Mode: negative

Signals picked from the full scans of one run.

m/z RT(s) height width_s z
218.827 952 7.1e0 9 -
148.900 953 9.1e0 4 -
486.289 953 9.1e0 11 -
123.905 954 1.3e1 14 -
709.465 954 5.1e0 8 -
100.969 955 1.6e1 8 -
125.900 955 1.2e1 19 -
178.885 955 7.1e0 15 -
135.898 955 5.1e0 10 -
1001.262 956 1.1e1 6 -
132.925 956 1.0e1 21 -
790.233 956 1.0e1 11 -
425.258 956 9.1e0 9 -
180.841 957 1.3e1 13 -
222.861 957 4.3e0 11 -
265.777 957 4.1e0 6 -
102.932 958 9.1e0 7 -
145.900 958 8.1e0 8 -
486.283 959 7.1e0 7 -
142.885 960 1.5e1 18 -
280.787 960 6.7e0 10 -
169.879 961 1.4e1 14 -
169.985 962 6.1e0 9 -
118.901 964 6.1e0 18 -
134.866 965 8.9e0 10 -
282.785 965 8.1e0 8 -
685.193 965 3.0e0 9 -
123.905 966 1.3e1 10 -
789.204 967 9.1e0 7 -
143.898 968 9.1e0 12 -
228.859 968 4.1e0 10 -
1002.234 969 6.1e0 9 -
501.138 969 6.1e0 12 -
309.772 969 4.1e0 13 -
169.982 972 7.1e0 6 -
338.754 972 6.1e0 6 -
174.859 972 4.1e0 4 -
384.717 973 1.5e1 8 -
167.876 974 1.1e1 11 -
304.778 974 4.1e0 8 -
